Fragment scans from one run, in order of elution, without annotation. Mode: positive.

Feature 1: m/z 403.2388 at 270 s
331.213:1.00
332.216:0.17
333.218:0.02
403.233:0.75

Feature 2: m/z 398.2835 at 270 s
59.058:0.03
85.072:0.03
95.091:0.03
103.081:0.23
107.091:0.03
117.097:0.03
121.070:0.02
121.107:0.02
123.083:0.02
131.075:1.00
132.077:0.05
157.106:0.03
161.101:0.02
166.091:0.03
175.080:0.02
180.106:0.02
189.116:0.03
201.127:0.03
242.181:0.02
273.180:0.03
331.214:0.94
344.267:0.03
361.279:0.03
364.287:0.06
379.251:0.03
381.310:0.02
396.243:0.05
396.274:0.05

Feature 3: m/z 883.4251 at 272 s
137.065:0.04
201.060:0.03
250.148:0.08
267.175:0.05
291.069:0.04
298.112:0.04
315.137:0.12
316.141:0.02
323.095:0.66
324.099:0.14
325.101:0.02
421.178:0.02
422.163:0.14
423.166:0.03
437.173:0.02
439.189:0.45
440.192:0.13
441.195:0.02
493.199:0.09
494.202:0.03
589.257:0.20
590.260:0.08
615.235:0.03
617.251:1.00
618.254:0.41
619.258:0.08
883.415:0.09

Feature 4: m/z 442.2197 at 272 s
72.087:0.09
116.077:0.03
137.065:1.00
138.069:0.07
145.107:0.04
151.080:0.05
179.075:0.09
183.124:0.03
201.059:0.16
211.151:0.04
250.147:0.40
251.149:0.08
256.064:0.07
263.076:0.05
267.175:0.21
268.177:0.05
291.070:0.10
292.068:0.04
298.108:0.07
315.136:0.04
323.094:0.52
324.097:0.15
353.249:0.05
371.261:0.03
422.162:0.18
423.164:0.04
439.188:0.17
440.192:0.07

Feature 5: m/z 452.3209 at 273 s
110.077:0.43
111.080:0.04
112.090:0.05
133.034:0.06
135.121:0.05
137.064:0.19
145.106:0.08
156.082:0.38
157.081:0.04
159.120:0.10
161.138:0.04
171.121:0.04
173.135:0.04
201.168:0.04
211.152:0.04
213.165:0.04
253.198:0.14
271.213:0.05
281.230:0.09
325.114:0.05
327.138:0.04
395.301:0.05
397.312:0.10
406.309:0.23
407.308:0.10
408.322:0.04
450.297:0.12
452.315:1.00

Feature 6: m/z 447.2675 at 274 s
81.076:0.02
109.107:0.02
110.077:0.04
124.080:0.07
133.037:0.04
134.033:0.07
136.066:0.06
140.113:0.05
145.106:0.04
147.122:0.04
149.100:0.02
150.064:0.04
156.082:0.04
157.105:0.03
159.123:0.04
213.166:0.02
223.136:0.03
239.182:0.03
253.197:0.08
271.210:0.04
279.235:0.03
287.203:0.03
293.217:0.03
351.188:0.03
369.198:0.02
375.238:1.00
376.241:0.24
377.245:0.03

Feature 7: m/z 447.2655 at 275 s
88.028:0.03
95.092:0.03
110.077:0.03
124.082:0.05
134.032:0.02
136.067:0.04
137.064:0.02
140.112:0.04
156.081:0.03
199.152:0.02
253.197:0.05
317.194:0.02
375.239:1.00
376.242:0.20

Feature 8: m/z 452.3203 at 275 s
107.093:0.04
110.077:0.31
119.092:0.03
135.122:0.04
137.064:0.05
145.106:0.07
147.120:0.04
156.082:0.29
157.086:0.05
157.110:0.04
159.120:0.08
211.150:0.04
213.168:0.05
227.183:0.04
253.198:0.08
271.210:0.05
281.228:0.04
302.165:0.04
377.240:0.04
379.300:0.05
397.311:0.09
406.309:0.25
407.311:0.09
415.325:0.08
449.272:0.06
450.267:0.04
450.298:0.06
452.315:1.00

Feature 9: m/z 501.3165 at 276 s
86.102:0.12
98.102:0.30
107.091:0.02
116.076:0.17
120.086:0.03
126.029:0.03
132.085:0.16
134.101:0.16
217.174:0.58
218.177:0.09
229.159:0.10
230.160:0.02
245.169:1.00
246.172:0.20
273.164:0.55
274.167:0.11
345.146:0.03
462.268:0.02
463.266:0.04

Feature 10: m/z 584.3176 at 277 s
70.071:0.19
116.075:0.10
120.086:1.00
137.066:0.11
182.086:0.47
251.181:0.12
259.108:0.25
261.125:0.09
277.160:0.20
279.174:0.22
295.168:0.85
296.172:0.17
298.112:0.15
315.137:0.13
323.164:0.44
324.167:0.16
422.164:0.11
424.226:0.59
425.229:0.12
426.238:0.19
439.194:0.11
452.222:0.54
453.221:0.22
470.232:0.80
471.231:0.17
567.282:0.11
581.361:0.33
582.364:0.18

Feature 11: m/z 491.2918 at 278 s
120.088:0.02
121.107:0.02
145.106:0.02
147.124:0.02
149.101:0.05
157.107:0.02
159.122:0.02
189.131:0.03
209.135:0.03
284.241:0.02
333.176:0.02
351.189:0.03
369.199:0.03
419.264:0.74
420.266:0.17
421.273:0.04
489.291:0.02
491.285:1.00

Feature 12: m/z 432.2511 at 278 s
107.090:0.22
109.106:0.27
119.093:0.19
137.063:0.19
143.091:0.22
145.106:0.27
146.032:0.48
147.121:0.27
157.108:0.21
159.121:0.29
161.137:0.26
165.096:0.33
171.123:0.18
228.051:0.92
229.060:0.86
240.110:0.64
258.119:0.27
286.116:0.27
291.201:0.26
292.229:0.18
293.215:0.29
304.123:0.50
368.228:0.46
396.220:0.22
397.308:0.26
414.235:1.00
415.239:0.21
432.246:0.42

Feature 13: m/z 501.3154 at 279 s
98.102:0.41
107.090:0.21
116.076:0.32
126.025:0.48
133.107:0.25
134.103:0.24
147.122:0.38
159.119:0.26
161.137:0.26
169.105:0.20
185.137:0.29
199.153:0.29
208.067:0.22
209.136:0.20
211.152:0.21
217.173:0.47
227.149:0.31
229.161:0.19
243.180:0.18
245.168:1.00
273.163:0.48
319.246:0.25
337.255:0.40
338.260:0.33
339.270:0.27
462.269:0.41
463.274:0.33
464.282:0.47

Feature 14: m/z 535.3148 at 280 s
85.034:0.14
119.091:0.05
121.106:0.12
126.027:0.41
133.105:0.06
135.122:0.09
137.101:0.09
144.107:0.17
147.122:0.07
148.009:0.15
151.117:0.05
162.117:0.06
203.183:0.06
213.169:0.07
231.179:0.10
249.189:0.46
250.193:0.07
333.212:0.05
337.256:0.06
351.222:0.07
356.192:0.05
374.203:0.10
409.311:0.20
410.293:1.00
411.296:0.27
462.272:0.14
484.251:0.06
502.261:0.05

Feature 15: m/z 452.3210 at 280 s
107.092:0.11
110.076:0.91
111.081:0.07
112.093:0.07
121.105:0.08
145.033:0.10
145.105:0.14
147.120:0.14
156.082:1.00
157.085:0.09
159.120:0.13
173.135:0.08
177.060:0.15
199.152:0.11
211.151:0.07
213.166:0.07
227.181:0.07
253.201:0.09
255.214:0.07
271.212:0.08
349.173:0.09
355.266:0.08
379.301:0.10
397.313:0.17
406.310:0.70
407.309:0.20
408.322:0.12
415.321:0.09

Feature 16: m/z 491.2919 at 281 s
95.092:0.02
109.106:0.02
121.108:0.02
135.122:0.02
145.105:0.02
146.066:0.02
147.122:0.02
149.100:0.03
159.123:0.02
180.108:0.08
189.130:0.02
190.056:0.02
204.069:0.06
245.127:0.02
287.168:0.04
304.193:0.03
351.183:0.03
367.131:0.16
368.137:0.09
369.141:0.04
369.194:0.04
412.283:0.02
419.264:0.70
420.268:0.13
421.270:0.02
433.277:0.02
489.246:0.02
491.285:1.00

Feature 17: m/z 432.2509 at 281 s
81.076:0.12
107.055:0.14
119.092:0.15
137.064:0.34
143.092:0.13
145.108:0.15
146.033:0.21
147.122:0.15
157.105:0.13
159.123:0.15
160.048:0.20
162.118:0.22
170.104:0.14
171.116:0.12
199.151:0.11
216.109:0.42
228.052:1.00
229.059:0.87
230.063:0.17
240.110:0.25
258.119:0.15
271.209:0.11
286.115:0.16
293.214:0.17
304.126:0.16
413.306:0.26
414.232:0.30
432.246:0.18

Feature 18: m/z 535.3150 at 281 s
85.035:0.06
107.092:0.02
121.106:0.04
126.027:0.20
133.105:0.02
135.123:0.04
137.102:0.03
144.108:0.06
147.121:0.04
148.008:0.04
149.101:0.02
213.170:0.05
231.178:0.06
249.189:0.17
250.195:0.02
333.210:0.03
337.254:0.03
351.220:0.03
374.202:0.04
409.310:0.08
410.293:0.44
411.296:0.11
462.272:0.05
463.290:0.23
464.291:0.07
484.254:0.03
533.346:0.04
535.309:1.00

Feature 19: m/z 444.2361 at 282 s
72.087:0.04
107.090:0.03
109.106:0.03
135.122:0.07
137.065:1.00
138.067:0.10
147.121:0.04
149.137:0.04
161.137:0.05
179.075:0.08
219.074:0.04
243.215:0.46
244.219:0.09
250.148:0.20
251.150:0.04
267.175:0.18
268.180:0.05
271.211:0.06
285.117:0.04
289.219:0.10
290.142:0.04
305.144:0.04
327.127:0.05
375.240:0.05
398.198:0.05
415.227:0.05
426.195:0.05
442.233:0.04

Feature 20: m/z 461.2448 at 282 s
86.102:0.36
107.093:0.08
120.086:0.17
131.091:0.09
132.108:0.95
133.107:0.32
135.122:0.28
137.065:0.08
147.122:0.09
149.139:0.34
157.106:0.09
159.121:0.15
173.137:0.08
177.132:0.25
195.142:0.11
201.170:0.08
228.053:0.12
262.221:0.16
267.175:0.08
308.226:0.47
309.230:0.18
326.238:0.38
327.243:0.11
331.211:0.18
389.217:1.00
390.222:0.17
403.235:0.07
459.274:0.08

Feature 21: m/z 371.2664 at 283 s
95.090:0.22
105.075:0.35
107.091:0.26
119.091:0.19
121.107:0.24
131.090:0.20
133.106:0.39
145.106:0.44
147.122:0.29
157.106:0.38
159.121:0.51
161.136:0.23
173.137:0.20
185.135:0.21
197.135:0.18
199.154:0.24
211.151:0.23
225.168:0.21
237.168:0.22
239.185:0.17
252.193:0.17
259.174:0.24
261.188:0.19
335.240:0.24
353.251:0.75
354.255:0.20
355.267:0.45
371.261:1.00

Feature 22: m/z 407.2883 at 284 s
107.092:0.24
133.105:0.18
145.106:0.33
147.123:0.26
157.106:0.31
159.121:0.30
171.121:0.17
175.153:0.12
185.138:0.18
197.138:0.16
199.153:0.38
201.168:0.13
209.137:0.24
211.152:0.19
213.168:0.70
227.148:0.28
231.180:0.22
245.157:0.19
259.172:0.20
307.247:0.24
309.227:0.13
313.221:0.15
325.256:0.59
335.241:0.31
343.268:0.14
353.252:1.00
354.254:0.29
371.262:0.60

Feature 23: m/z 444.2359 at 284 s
72.086:0.05
107.090:0.05
133.105:0.08
135.122:0.07
137.065:1.00
138.066:0.08
138.096:0.11
147.120:0.05
161.140:0.05
176.052:0.15
179.075:0.05
220.108:0.05
243.215:0.21
250.147:0.26
251.150:0.07
251.180:0.08
267.178:0.20
268.177:0.07
287.035:0.06
319.064:0.13
323.095:0.16
351.091:0.52
352.090:0.12
375.237:0.08
408.239:0.07
415.231:0.05
426.248:0.07
427.250:0.06

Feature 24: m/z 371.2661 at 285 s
95.092:0.23
105.075:0.39
107.090:0.32
109.108:0.29
119.091:0.38
121.107:0.36
133.106:0.29
135.086:0.22
135.123:0.25
145.106:0.89
147.122:0.46
157.106:0.48
159.122:1.00
173.138:0.32
185.137:0.36
187.151:0.22
197.139:0.26
199.152:0.60
209.136:0.22
211.152:0.40
213.169:0.29
237.168:0.32
252.195:0.27
253.200:0.24
259.172:0.29
261.190:0.24
353.250:0.96
355.264:0.41

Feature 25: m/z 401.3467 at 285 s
72.088:0.29
89.112:0.06
95.091:0.17
98.064:0.05
107.090:0.10
109.106:0.11
121.105:0.07
135.123:0.07
137.101:0.06
147.122:0.09
155.112:0.09
226.186:0.10
228.051:0.07
242.180:0.18
249.228:0.06
259.209:0.11
267.237:0.20
331.216:0.09
348.293:0.48
349.294:0.11
365.319:0.33
366.305:1.00
367.308:0.27
381.314:0.06
383.330:0.78
384.317:0.34
385.318:0.08
401.341:0.93

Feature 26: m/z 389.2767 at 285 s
93.076:0.22
95.090:0.21
105.076:0.15
107.090:0.31
119.091:0.18
121.108:0.20
133.107:0.16
145.106:0.33
147.123:0.27
157.106:0.21
159.122:0.39
171.121:0.18
173.138:0.16
183.121:0.15
197.137:0.24
199.153:0.22
209.135:0.17
211.151:0.19
213.167:0.23
223.157:0.13
227.147:0.14
252.192:0.16
259.176:0.16
335.237:0.22
353.251:1.00
354.252:0.14
371.260:0.88
372.264:0.14

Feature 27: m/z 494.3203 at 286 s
134.065:0.15
136.082:0.15
151.117:0.09
161.064:0.13
165.059:0.13
174.094:0.11
182.086:0.10
186.153:0.09
245.158:0.18
258.192:0.24
277.222:0.09
287.167:0.37
288.171:0.09
295.171:0.08
304.195:0.13
312.200:1.00
313.186:0.40
314.187:0.10
323.168:0.09
330.210:0.60
331.087:0.10
331.211:0.12
376.217:0.21
394.275:0.08
395.262:0.13
412.289:0.12
419.263:0.12
491.283:0.17

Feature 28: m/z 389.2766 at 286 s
93.075:0.15
95.092:0.16
107.092:0.28
119.090:0.14
121.106:0.14
131.092:0.15
133.106:0.16
135.122:0.22
145.106:0.28
147.122:0.24
157.106:0.19
159.123:0.30
183.122:0.15
185.137:0.16
197.137:0.22
199.152:0.19
209.138:0.15
211.151:0.14
213.169:0.16
225.168:0.14
227.146:0.33
245.157:0.17
259.174:0.19
335.240:0.30
353.251:1.00
354.252:0.20
371.261:0.77
372.264:0.17

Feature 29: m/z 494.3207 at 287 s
133.071:0.12
134.065:0.17
136.081:0.15
149.138:0.12
157.071:0.24
159.122:0.11
161.066:0.14
165.059:0.19
180.107:0.19
203.073:0.11
204.071:0.23
245.157:0.30
258.190:0.27
284.206:0.11
287.169:0.42
288.171:0.16
295.174:0.15
312.199:1.00
313.186:0.42
330.210:0.63
331.086:0.43
331.214:0.19
367.133:0.19
368.138:0.17
376.214:0.32
394.281:0.11
395.261:0.14
412.289:0.15

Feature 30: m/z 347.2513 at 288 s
81.076:0.13
93.076:0.11
95.091:0.24
97.107:0.08
107.091:0.14
109.106:0.22
119.092:0.10
121.106:0.28
123.123:0.09
131.090:0.15
133.106:0.18
135.122:0.19
139.117:0.08
145.106:0.16
147.122:0.15
149.101:0.13
153.098:0.09
159.122:0.11
163.118:0.10
173.134:0.08
177.132:0.08
229.200:0.08
247.211:0.13
257.195:0.10
265.220:0.16
275.204:0.54
293.215:1.00
294.219:0.14

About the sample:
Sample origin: Mus musculus
Instrument: impact
Extract: 50% methanol
Method: LC-MS C18 positive ESI, maXis Impact
Material: feces
Infection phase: post
Time: day 49 post-infection
Health: healthy
Treatment: uninfected control
Latitude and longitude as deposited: 32.84 N, 117.26 W
